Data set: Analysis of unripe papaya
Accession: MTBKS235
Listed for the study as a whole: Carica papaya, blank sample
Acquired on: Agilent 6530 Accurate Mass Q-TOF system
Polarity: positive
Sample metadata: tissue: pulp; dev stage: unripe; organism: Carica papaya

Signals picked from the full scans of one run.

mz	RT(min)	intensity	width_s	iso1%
158.002	9.54	2.4e3	3	-
151.949	9.55	2.2e3	14	-
143.003	9.56	2.3e3	3	-
153.949	9.56	1.6e3	11	-
151.036	9.56	5.1e3	3	-
112.007	9.57	2.3e3	3	-
142.999	9.57	2.6e3	6	-
140.954	9.58	1.6e3	7	-
370.232	9.58	3.2e3	15	-
182.976	9.59	2.0e3	7	-
169.047	9.59	1.7e3	2	-
111.007	9.62	2.7e3	4	-
129.019	9.63	1.6e3	5	-
96.961	9.65	1.6e3	27	-
153.950	9.66	1.4e3	3	-
149.952	9.66	3.5e3	61	-
149.042	9.68	1.4e3	2	-
112.006	9.69	2.9e3	41	-
223.986	9.71	1.4e3	12	-
128.024	9.71	1.8e3	21	-
182.979	9.71	1.8e3	7	-
232.979	9.73	1.4e3	9	-
153.948	9.73	1.6e3	21	-
149.043	9.74	1.5e3	10	-
143.000	9.76	2.7e3	9	-
130.965	9.77	2.0e3	41	-
151.948	9.78	2.2e3	7	-
128.950	9.80	1.4e3	5	-
142.999	9.81	2.5e3	4	-
122.963	9.85	1.9e3	23	-
151.950	9.87	2.0e3	2	-
152.035	9.88	1.6e3	7	-
158.003	9.88	2.1e3	1	-
140.954	9.88	1.6e3	15	-
111.010	9.88	2.4e3	18	-
232.981	9.88	1.4e3	1	-
122.964	9.92	2.3e3	20	-
158.001	9.94	2.6e3	18	-
128.025	9.95	1.5e3	14	-
158.002	9.97	2.3e3	2	-
182.977	9.98	1.8e3	15	-
153.031	10.02	1.5e3	7	-
157.999	10.03	2.1e3	3	-
128.951	10.05	1.7e3	7	-
122.962	10.05	1.9e3	7	-
129.021	10.05	1.5e3	23	-
140.956	10.05	1.4e3	3	-
158.002	10.05	2.4e3	4	-
151.948	10.05	2.1e3	7	-
111.009	10.08	2.7e3	20	-
158.001	10.08	2.1e3	3	-
152.036	10.08	1.6e3	35	-
143.000	10.10	2.9e3	22	-
130.963	10.10	1.9e3	5	-
140.953	10.10	1.6e3	8	-
129.021	10.11	1.4e3	8	-
153.950	10.11	1.5e3	5	-
158.002	10.14	2.1e3	4	-
122.961	10.14	1.7e3	7	-
84.960	10.17	3.7e3	111	-
151.946	10.18	1.9e3	1	-
133.067	10.19	1.4e3	3	-
151.949	10.22	1.9e3	5	-
182.979	10.24	1.6e3	4	-
130.965	10.25	2.1e3	10	-
128.025	10.25	1.7e3	13	-
151.038	10.26	5.3e3	2	-
182.983	10.26	2.0e3	3	-
125.988	10.26	3.8e3	2	-
158.004	10.26	1.9e3	3	-
128.951	10.27	1.4e3	6	-
129.024	10.28	1.4e3	3	-
129.019	10.31	1.5e3	2	-
151.950	10.32	2.1e3	11	-
122.964	10.34	2.2e3	9	-
232.980	10.34	1.4e3	4	-
143.000	10.35	2.6e3	5	-
97.969	10.36	3.9e3	11	-
140.954	10.38	1.6e3	7	-
158.003	10.39	2.4e3	5	-
149.952	10.40	3.8e3	8	-
111.010	10.44	2.7e3	39	-
182.979	10.44	2.1e3	11	-
223.988	10.45	1.5e3	6	-
168.048	10.46	3.9e3	2	-
130.965	10.48	2.2e3	15	-
153.949	10.48	1.7e3	27	-
168.051	10.50	3.9e3	9	-
158.003	10.52	2.1e3	5	-
129.023	10.54	1.4e3	8	-
143.002	10.54	2.6e3	3	-
182.980	10.54	1.7e3	1	-
151.949	10.56	2.2e3	12	-
149.952	10.57	3.8e3	19	-
128.950	10.61	1.8e3	2	-
185.065	10.63	1.4e3	23	-
182.978	10.65	1.8e3	8	-
128.024	10.67	1.6e3	20	-
140.954	10.68	1.6e3	16	-
175.974	10.68	1.6e3	5	-
152.032	10.69	1.4e3	3	-
142.999	10.69	2.8e3	12	-
122.963	10.72	1.9e3	28	-
143.002	10.73	2.3e3	2	-
157.999	10.74	2.1e3	3	-
128.950	10.74	1.5e3	2	-
152.037	10.74	1.6e3	21	-
168.049	10.79	4.0e3	22	-
182.979	10.80	2.1e3	2	-
130.966	10.80	1.6e3	6	-
143.000	10.80	2.7e3	13	-
345.149	10.80	1.6e3	5	-
129.020	10.80	1.5e3	8	-
128.953	10.83	1.6e3	7	-
232.978	10.85	1.5e3	10	-
149.952	10.86	3.5e3	11	-
153.033	10.86	1.5e3	5	-
151.949	10.86	2.1e3	19	-
158.001	10.88	2.3e3	9	-
182.978	10.90	2.5e3	5	-
114.982	10.93	1.4e3	6	-
140.955	10.95	1.6e3	8	-
182.974	10.95	1.7e3	2	-
158.001	10.95	2.5e3	8	-
182.979	10.96	1.9e3	3	-
122.964	10.96	1.7e3	30	-
143.000	10.97	2.8e3	54	-
130.966	11.02	2.1e3	19	-
128.024	11.02	1.8e3	7	-
96.961	11.04	1.9e3	80	-
153.949	11.04	1.6e3	11	-
129.021	11.05	1.4e3	21	-
182.978	11.05	2.0e3	7	-
151.947	11.07	2.2e3	3	-
128.027	11.07	1.4e3	2	-
232.979	11.12	1.4e3	10	-
140.954	11.13	1.5e3	6	-
133.066	11.13	1.5e3	8	-
149.043	11.13	1.4e3	21	-
158.001	11.16	2.2e3	6	-
152.036	11.17	1.5e3	14	-
223.988	11.18	1.7e3	4	-
182.976	11.19	1.8e3	2	-
153.947	11.20	1.4e3	4	-
168.049	11.22	4.1e3	43	-
128.951	11.22	1.6e3	28	-
152.035	11.23	1.5e3	5	-
130.965	11.31	1.8e3	29	-
151.949	11.32	2.1e3	23	19
232.978	11.32	1.5e3	8	-
149.952	11.33	3.7e3	42	-
143.001	11.34	2.7e3	3	-
158.001	11.37	2.4e3	14	-
84.960	11.39	3.9e3	168	-
152.036	11.39	1.9e3	10	-
140.954	11.39	1.5e3	3	-
175.975	11.39	1.4e3	9	-
223.986	11.40	1.5e3	2	-
128.024	11.41	1.7e3	32	-
182.977	11.42	1.9e3	3	-
112.006	11.43	3.0e3	115	-
232.979	11.43	1.7e3	7	-
182.981	11.45	1.8e3	2	-
152.037	11.46	1.7e3	6	-
151.948	11.47	1.7e3	3	-
182.976	11.49	1.8e3	3	-
122.963	11.50	1.6e3	5	-
152.032	11.50	1.5e3	2	-
232.980	11.51	1.4e3	3	-
153.947	11.56	1.5e3	8	-
128.950	11.56	1.4e3	12	-
158.000	11.57	2.4e3	17	-
125.985	11.58	4.3e3	43	-
182.976	11.58	2.1e3	5	-
97.968	11.59	3.9e3	42	-
175.973	11.59	1.5e3	12	-
182.980	11.61	2.2e3	3	-
149.044	11.62	1.6e3	4	-
122.963	11.62	2.0e3	36	-
96.958	11.64	1.4e3	2	-
140.952	11.65	1.5e3	5	-
116.052	11.66	1.4e3	18	-
158.002	11.67	1.9e3	2	-
97.968	11.68	4.2e3	50	-
153.949	11.69	1.7e3	28	-
129.021	11.70	1.8e3	7	-
96.961	11.71	1.8e3	16	-
168.049	11.73	4.3e3	20	-
182.977	11.73	1.8e3	4	-
151.948	11.73	2.5e3	19	-
66.019	11.73	1.4e3	30	-
182.980	11.74	1.8e3	6	-
140.954	11.74	1.9e3	9	-
130.965	11.78	1.9e3	12	-
152.035	11.80	1.4e3	7	-
182.974	11.84	1.7e3	2	-
128.024	11.84	1.6e3	21	-
130.966	11.87	1.7e3	2	-
140.953	11.87	1.5e3	12	-
116.052	11.88	1.5e3	15	-
133.066	11.89	1.7e3	8	-
151.949	11.91	2.0e3	12	-
223.987	11.91	1.6e3	17	-
182.977	11.91	1.6e3	5	-
143.000	11.91	2.7e3	7	-
158.000	11.92	2.3e3	10	-
152.037	11.92	1.4e3	3	-
128.951	11.94	1.7e3	25	-
130.964	11.97	1.5e3	9	-
96.958	11.98	1.4e3	4	-
125.985	12.02	3.9e3	30	-
152.034	12.03	1.4e3	6	-
129.020	12.03	1.4e3	4	-
128.023	12.04	1.6e3	5	-
168.049	12.05	3.7e3	9	-
149.043	12.06	2.4e3	30	-
223.985	12.06	1.5e3	4	-
158.002	12.07	2.0e3	6	-
133.065	12.07	1.5e3	10	-
232.978	12.08	1.7e3	15	-
151.948	12.09	1.9e3	7	-
133.069	12.09	1.4e3	1	-
182.978	12.10	1.9e3	7	-
152.038	12.10	1.4e3	4	-
143.000	12.11	2.8e3	9	-
149.952	12.13	3.5e3	30	-
128.023	12.13	1.6e3	3	-
232.979	12.14	1.9e3	2	-
182.974	12.16	1.6e3	2	-
130.965	12.17	1.7e3	16	-
158.000	12.18	2.1e3	2	-
125.986	12.19	3.5e3	17	-
140.955	12.19	1.6e3	11	-
149.044	12.21	2.5e3	17	-
143.000	12.22	2.9e3	13	-
111.010	12.23	2.5e3	18	-
116.052	12.23	1.4e3	8	-
153.947	12.25	1.5e3	9	-
182.975	12.26	2.0e3	3	-
158.001	12.26	1.9e3	6	-
232.978	12.27	1.7e3	6	-
151.949	12.27	2.0e3	14	-
133.067	12.29	1.7e3	32	-
149.951	12.32	3.3e3	18	-
223.986	12.32	1.5e3	2	-
157.999	12.33	2.0e3	2	-
130.965	12.34	1.7e3	25	-
182.976	12.34	1.7e3	5	-
96.961	12.35	1.8e3	46	-
152.037	12.35	1.4e3	3	-
128.024	12.38	1.6e3	16	-
153.031	12.40	1.4e3	7	-
140.954	12.42	1.8e3	6	-
168.049	12.42	3.7e3	31	-
142.998	12.44	2.6e3	6	-
153.948	12.45	1.6e3	18	-
182.980	12.45	1.7e3	5	-
111.011	12.47	2.4e3	2	-
158.001	12.48	2.3e3	20	-
149.044	12.49	2.4e3	15	-
128.023	12.49	1.5e3	14	-
111.009	12.54	2.3e3	21	-
223.987	12.54	1.5e3	6	-
140.954	12.54	1.4e3	5	-
122.963	12.54	2.0e3	34	-
116.054	12.58	1.4e3	10	-
149.952	12.60	3.2e3	35	-
151.948	12.62	2.0e3	6	-
152.036	12.62	1.5e3	13	-
125.985	12.64	3.7e3	12	-
182.979	12.64	1.6e3	2	-
140.953	12.65	1.4e3	2	-
152.033	12.67	1.5e3	2	-
232.980	12.68	1.7e3	5	-
158.003	12.69	2.3e3	3	-
112.006	12.69	2.9e3	52	-
151.952	12.71	1.6e3	2	-
182.975	12.71	1.5e3	4	-
157.999	12.71	1.9e3	4	-
151.949	12.72	1.7e3	5	-
111.011	12.73	2.3e3	3	-
922.010	12.73	1.5e3	6	28
128.025	12.73	1.6e3	12	-
384.247	12.74	1.7e3	1	-
152.038	12.74	1.5e3	13	-
149.044	12.77	1.8e3	21	-
182.978	12.78	1.6e3	5	-
122.962	12.81	2.0e3	1	-
151.948	12.81	1.9e3	1	-
97.968	12.81	2.9e3	35	-
223.989	12.82	1.5e3	13	-
143.001	12.83	2.5e3	19	-
122.964	12.84	1.7e3	13	-
182.975	12.86	1.5e3	3	-
111.010	12.86	2.5e3	13	-
232.979	12.88	1.9e3	10	-
151.949	12.89	1.8e3	9	-
125.986	12.89	3.9e3	22	-
168.050	12.89	3.5e3	10	-
384.247	12.90	4.1e3	11	23
158.002	12.91	2.0e3	11	-
152.037	12.95	1.4e3	9	-
128.024	12.95	1.5e3	12	-
384.253	12.96	2.9e3	3	-
130.966	12.96	1.5e3	5	-
158.001	12.99	1.7e3	5	-
168.048	13.00	3.5e3	2	-
223.987	13.01	1.5e3	4	-
142.998	13.03	1.8e3	1	-
130.964	13.03	1.6e3	5	-
384.243	13.04	2.1e3	1	-
151.949	13.04	1.6e3	3	-
97.970	13.08	2.2e3	4	-
130.967	13.08	1.6e3	5	-
182.975	13.09	1.5e3	7	-
384.248	13.10	2.1e3	5	-
96.962	13.10	1.4e3	23	-
158.002	13.11	1.9e3	4	-
143.000	13.11	2.6e3	14	-
125.986	13.12	4.1e3	9	-
97.969	13.13	2.6e3	102	-
130.965	13.13	1.6e3	20	-
122.964	13.14	2.2e3	10	-
149.952	13.15	3.3e3	99	-
232.977	13.17	1.4e3	5	-
151.948	13.18	1.9e3	7	-
158.001	13.18	2.1e3	25	-
153.948	13.18	1.7e3	19	-
384.248	13.19	1.6e3	10	-
112.006	13.20	2.4e3	96	-
168.052	13.21	2.8e3	3	-
143.002	13.22	2.1e3	2	-
151.951	13.23	1.7e3	2	-
111.010	13.25	2.8e3	17	-
296.170	13.27	1.8e3	4	-
117.090	13.28	1.7e3	10	-
182.974	13.28	1.5e3	3	-
296.166	13.29	1.4e3	6	-
114.091	13.31	3.5e3	11	-
168.049	13.35	3.2e3	28	-
151.035	13.37	5.0e3	19	-
223.987	13.39	1.5e3	18	-
151.034	13.40	5.0e3	11	-
111.010	13.42	2.2e3	80	-
158.004	13.42	1.7e3	2	-
143.000	13.43	2.6e3	18	-
128.025	13.45	1.4e3	7	-
182.976	13.45	1.5e3	7	-
151.950	13.51	1.6e3	3	-
130.964	13.52	1.5e3	25	-
140.953	13.53	1.5e3	22	-
151.948	13.54	1.5e3	3	-
125.986	13.55	3.8e3	83	-
96.961	13.56	1.5e3	9	-
158.004	13.57	1.5e3	1	-
168.050	13.57	2.7e3	4	-
151.951	13.59	1.4e3	1	-
223.989	13.59	1.5e3	13	-
151.949	13.64	1.8e3	4	-
332.133	13.64	1.5e3	4	-
96.961	13.68	1.4e3	14	-
151.035	13.69	4.8e3	53	-
158.966	13.69	4.9e3	2	10
136.063	13.69	3.6e3	5	-
317.101	13.71	1.9e3	2	-
127.024	13.72	5.3e3	92	-
301.125	13.72	4.2e3	3	-
419.246	13.73	4.8e3	15	-
117.091	13.74	5.2e3	8	17
168.049	13.74	2.9e3	11	-
182.971	13.75	1.6e3	3	-
223.986	13.75	1.5e3	2	-
301.126	13.75	4.2e3	5	21
317.096	13.76	2.7e3	3	-
317.100	13.76	2.6e3	5	-
151.950	13.79	1.6e3	7	-
158.002	13.80	2.0e3	21	-
168.049	13.81	2.5e3	4	-
206.100	13.82	2.6e3	7	-
140.952	13.82	1.6e3	2	-
223.988	13.83	1.4e3	5	-
151.949	13.84	1.6e3	27	-
434.234	13.85	1.5e3	4	27
158.964	13.87	5.3e3	53	11
434.242	13.89	1.5e3	2	-
274.203	13.92	2.6e3	2	-
143.001	13.95	2.4e3	25	-
419.244	13.97	4.0e3	2	-
168.050	14.01	3.2e3	38	-
130.966	14.02	1.4e3	2	-
419.243	14.03	3.9e3	2	-
223.988	14.04	1.7e3	13	-
140.954	14.08	1.4e3	29	-
218.102	14.14	2.9e3	8	-
420.247	14.15	2.0e3	4	-
418.401	14.17	2.1e3	3	-
223.987	14.17	1.4e3	5	-
418.403	14.20	2.1e3	2	-
922.010	14.22	4.2e3	4	21
223.989	14.23	1.8e3	19	-
